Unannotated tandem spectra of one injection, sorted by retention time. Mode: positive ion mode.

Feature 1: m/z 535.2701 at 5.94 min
mz	Relative intensity [%]
104.1028	6
119.0706	4
119.0858	4
133.0828	3
161.1004	3
165.0931	3
184.0761	5
238.2529	4
250.2506	2
257.1897	3
258.1006	3
281.2849	3
362.3909	4
364.3912	2
397.3624	5
398.3781	3
434.2474	3
435.2540	3
447.2178	3
461.2474	3
463.2854	6
464.3055	3
473.2901	2
480.2774	3
507.2799	4
508.2780	5
520.2458	5
535.2691	100

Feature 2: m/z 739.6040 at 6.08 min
mz	Relative intensity [%]
116.0414	2
121.0321	2
126.0071	2
129.8949	3
146.9787	4
147.1151	2
163.1288	3
164.9934	2
172.0608	2
184.0731	21
185.0764	3
186.0761	4
191.1837	2
217.1021	2
265.2657	2
274.0842	2
285.2407	2
336.3610	3
381.2430	4
381.2953	100
382.2984	20
383.3059	2
386.3011	2
461.3144	3
491.2674	2
559.4698	4
684.4683	4
737.5597	2

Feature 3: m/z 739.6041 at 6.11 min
mz	Relative intensity [%]
123.9789	3
126.0205	3
128.0653	3
135.1188	5
146.9803	5
155.0071	3
164.0100	3
168.0694	4
169.1295	3
178.9486	3
184.0718	29
185.0733	10
186.0781	8
197.1261	5
211.1519	3
252.1243	3
379.2914	3
381.2959	100
382.3003	27
383.2974	5
461.2801	3
537.4876	4
559.4835	4
575.3018	3
681.4872	3
683.4601	4
736.5596	4
737.5645	3

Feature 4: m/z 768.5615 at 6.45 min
mz	Relative intensity [%]
86.0973	4
97.0999	4
111.1159	4
135.1090	4
136.0464	4
146.9805	15
164.9895	6
184.0729	100
185.0789	12
194.9913	4
195.1776	4
217.0582	4
247.2065	4
342.2337	4
367.3308	4
563.4971	10
583.4820	4
585.4676	7
585.5008	4
587.4865	7
605.5464	5
627.5294	4
682.5920	4
709.4730	11
710.4609	5
711.4619	5
760.6026	4
768.5510	9

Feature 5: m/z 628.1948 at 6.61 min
mz	Relative intensity [%]
167.0565	14
207.0324	13
223.0640	55
224.0620	10
225.0433	28
226.0406	9
227.0290	13
239.0975	8
266.9997	11
281.0525	14
285.0099	45
287.0045	8
299.0622	38
300.0662	19
301.0598	8
303.0205	26
304.0233	8
341.0190	8
342.0207	11
355.0683	100
356.0700	21
357.0672	12
358.9848	8
359.0280	24
361.0301	9
371.1002	25
373.0797	12
429.0862	11

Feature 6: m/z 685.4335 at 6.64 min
mz	Relative intensity [%]
97.0940	5
136.1277	5
153.0867	5
175.0964	6
184.0695	6
199.0442	6
219.1462	5
236.2385	12
245.1631	6
252.2680	7
258.1840	5
264.2621	6
265.2520	6
282.2070	4
282.2833	13
283.2810	4
299.1320	8
300.2907	13
306.1139	5
313.2205	6
328.3193	4
491.4486	5
496.2722	6
542.8543	6
618.6366	5
664.6548	5
676.7257	5
685.4349	100

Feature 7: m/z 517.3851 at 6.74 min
mz	Relative intensity [%]
83.0202	10
86.0817	8
145.0331	7
165.0626	7
177.0571	7
184.0706	6
205.0792	8
451.3625	4
489.3938	6
499.2257	4
500.3784	4
517.3839	100

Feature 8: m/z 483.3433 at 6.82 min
mz	Relative intensity [%]
116.0414	9
123.0958	9
130.1584	10
177.1126	8
207.1403	7
210.1490	10
212.2427	7
240.2644	7
252.2699	8
282.2818	6
300.2860	4
300.7442	8
394.4455	8
404.8155	7
439.3565	10
440.2479	7
444.1885	7
470.3286	6
481.2650	5
483.3420	100

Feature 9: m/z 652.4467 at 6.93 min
mz	Relative intensity [%]
178.1253	6
184.0720	18
190.1326	3
218.1542	100
219.1582	22
220.1598	2
236.2392	3
264.2694	6
265.2602	2
431.3727	2
433.3022	2
435.1811	2
435.3001	97
436.2427	2
436.3043	33
437.3051	7
636.4143	2

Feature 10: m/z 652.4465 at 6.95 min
mz	Relative intensity [%]
151.1464	3
176.1031	3
177.0552	3
178.1229	5
184.0285	3
184.0739	34
212.2037	3
217.9186	3
218.0859	3
218.1537	100
219.1587	19
221.1440	3
252.2617	3
264.2666	8
264.8272	3
266.2725	5
282.2769	8
283.2858	3
298.2144	3
300.2882	5
351.7818	3
435.2005	3
435.2998	88
436.1900	3
436.3052	39
437.3002	3
636.4135	6
636.4802	3

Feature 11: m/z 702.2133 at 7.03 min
mz	Relative intensity [%]
149.0449	10
167.0547	26
184.0742	16
223.0629	80
224.0644	18
225.0436	39
239.0938	11
266.9979	12
268.9814	12
281.0499	19
285.0085	40
286.0089	14
297.0852	17
299.0609	67
300.0603	23
301.0600	15
303.0190	32
341.0157	25
355.0701	100
356.0690	40
357.0706	16
359.0287	69
360.0266	17
361.0230	15
371.0976	29
372.1030	13
373.0801	20
429.0874	33

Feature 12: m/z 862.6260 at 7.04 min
mz	Relative intensity [%]
91.0189	5
100.0577	6
184.0729	5
191.9362	5
211.2089	5
236.2380	4
239.2439	5
244.1633	6
252.2657	10
256.2630	8
257.2633	6
264.2678	100
265.2728	30
266.2649	5
282.2760	12
283.2904	6
412.2294	7
490.4915	6
502.4883	16
503.5034	5
520.5123	53
521.5121	13
522.5064	7
643.4423	5
651.8802	7
844.6061	12
846.6396	5
859.5296	6

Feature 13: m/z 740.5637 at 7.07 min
mz	Relative intensity [%]
125.1347	6
142.0294	6
154.1752	6
184.0737	27
203.0524	7
264.2637	7
296.2716	6
326.3386	6
385.2251	7
493.3310	6
499.2036	5
527.3493	6
535.5160	7
541.4393	5
555.5213	7
556.5080	5
578.5331	6
601.4958	6
603.4939	4
621.4431	7
722.5554	7
737.5170	4
738.5522	4
740.5634	100

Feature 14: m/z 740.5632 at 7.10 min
mz	Relative intensity [%]
117.0906	7
129.0408	6
184.0735	19
185.0766	9
261.1747	5
280.2973	5
284.2989	9
284.3425	5
314.2010	5
359.1932	6
447.2778	4
461.3573	6
489.2702	7
603.5342	5
710.4183	5
737.5048	5
738.5049	7
738.5482	11
740.5624	100

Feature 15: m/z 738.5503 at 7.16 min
mz	Relative intensity [%]
111.1140	3
115.1146	3
124.9834	5
128.9527	3
168.0981	3
175.1315	5
184.0734	30
185.0778	9
224.1031	4
257.2508	4
300.3006	5
301.2722	3
371.2380	4
389.2466	3
409.1140	4
409.2756	3
447.2876	3
482.3403	3
484.3188	5
548.3622	4
555.5258	3
556.5195	3
596.4815	3
697.9272	3
736.5515	5
736.6218	3
736.8251	5
738.5489	100

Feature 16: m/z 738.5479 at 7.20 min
mz	Relative intensity [%]
117.0865	3
124.9901	3
183.0264	2
184.0741	13
185.0744	2
186.0793	2
203.0513	2
247.2257	2
283.2791	2
293.1372	2
294.1302	2
297.1708	2
301.2388	2
339.2384	2
353.2629	2
484.3197	4
499.3476	2
558.4795	2
562.5074	2
573.5228	2
574.5161	2
599.0085	3
599.5107	2
601.5040	3
719.5087	2
720.3956	2
736.5477	3
738.5489	100

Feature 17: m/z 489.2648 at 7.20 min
mz	Relative intensity [%]
159.1177	8
202.1260	7
218.1543	10
219.1584	9
237.2397	8
256.1789	8
273.1130	8
432.2309	6
446.2558	6
460.2362	5
461.2708	9
462.2653	5
474.2391	8
486.3589	7
487.2518	9
487.3596	13
489.2645	100

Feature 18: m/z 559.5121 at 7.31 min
mz	Relative intensity [%]
86.0687	7
117.0756	8
123.1180	9
193.1244	9
201.1646	9
210.0164	7
215.1818	9
218.1452	9
226.0120	9
236.2344	35
237.2300	9
250.2278	7
250.2593	9
254.2406	7
268.2899	7
282.2761	11
283.2737	7
286.2869	9
300.2896	13
321.2398	7
344.3055	7
382.8532	8
444.2643	7
466.4745	7
522.5134	10
540.4992	9
556.4623	7
559.5157	100

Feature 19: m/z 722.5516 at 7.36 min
mz	Relative intensity [%]
99.0861	8
166.0800	5
184.0758	13
202.1242	5
203.0567	5
245.0979	6
255.1917	5
272.2358	5
285.3008	4
323.1523	6
332.1201	5
355.1479	5
448.2526	5
491.3211	7
511.8578	5
521.4973	7
527.3499	6
539.5210	7
540.5307	5
549.7480	5
581.8698	6
619.3904	5
671.4631	5
680.4510	5
719.5685	7
719.9728	5
720.6572	6
722.5524	100

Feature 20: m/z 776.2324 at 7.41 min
mz	Relative intensity [%]
149.0444	14
167.0544	17
184.0719	20
223.0618	32
224.0641	15
225.0424	20
281.0497	10
285.0077	20
297.0815	13
299.0598	43
300.0629	13
301.0591	8
303.0182	11
341.0199	14
355.0693	100
356.0704	36
357.0665	23
359.0260	50
360.0260	27
361.0248	16
371.1008	27
372.1000	12
373.0771	16
415.0324	11
429.0883	27
430.0887	14
431.0923	9
446.1135	8

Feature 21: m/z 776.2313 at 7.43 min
mz	Relative intensity [%]
167.0553	25
184.0727	21
223.0636	53
225.0433	23
268.9842	10
281.0499	13
285.0084	22
297.0840	17
299.0604	50
300.0607	26
303.0205	16
341.0176	14
342.0197	16
345.9870	9
355.0690	100
356.0703	42
357.0654	25
359.0280	54
360.0280	11
361.0274	11
371.1029	26
372.1046	10
373.0802	20
374.0836	11
415.0451	14
429.0888	25
430.0898	10
431.0889	16

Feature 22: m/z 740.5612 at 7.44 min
mz	Relative intensity [%]
106.9821	4
117.0929	7
138.1192	4
175.1296	4
182.0281	6
183.1016	5
184.0724	6
300.0748	4
318.2807	4
331.1988	6
359.2651	4
406.3317	5
451.2211	5
486.3401	3
537.4673	5
563.8583	5
611.6285	4
737.4941	7
738.5454	29
738.6873	4
740.5624	100

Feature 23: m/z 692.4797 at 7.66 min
mz	Relative intensity [%]
103.0418	5
109.1017	6
142.9202	5
147.0688	7
159.1327	8
213.1652	10
215.1364	6
233.1813	6
242.1546	4
258.1851	100
259.1291	6
259.1865	18
275.1396	6
283.1689	6
293.3042	5
297.2016	6
403.1910	7
421.2423	6
459.2962	20
460.3094	8
475.2568	6
475.3318	26
476.3366	10
496.3394	7
564.4896	5
668.8342	6
678.6083	5
689.5719	5

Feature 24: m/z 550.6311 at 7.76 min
mz	Relative intensity [%]
103.0518	8
121.1089	10
131.0756	14
135.1213	8
149.0994	15
165.0899	33
166.0990	8
193.1355	9
205.1248	8
225.0370	9
238.2593	8
247.1409	10
250.1616	8
250.2509	24
252.2763	8
264.2671	8
269.2683	9
270.2817	9
280.2636	7
282.2834	17
285.0079	9
295.2375	8
296.2970	12
298.3463	7
299.0580	10
301.2926	7
327.1388	8
550.6280	100

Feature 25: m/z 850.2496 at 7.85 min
mz	Relative intensity [%]
167.0564	31
223.0656	23
224.0565	13
225.0435	15
227.0346	13
239.0932	28
266.9955	11
281.0550	16
285.0085	17
297.0851	12
299.0623	79
301.0585	12
303.0215	14
341.0163	15
344.9887	14
355.0724	100
356.0703	56
357.0702	23
359.0267	67
360.0239	25
361.0279	14
371.0974	56
372.0960	16
373.0778	27
374.0841	15
429.0845	44
430.0938	16
723.5186	11

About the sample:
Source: Mus musculus
Mass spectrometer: impact
Sample: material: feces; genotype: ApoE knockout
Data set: ApoE-Knockout Mice Hypoxia Antibiotics
Accession: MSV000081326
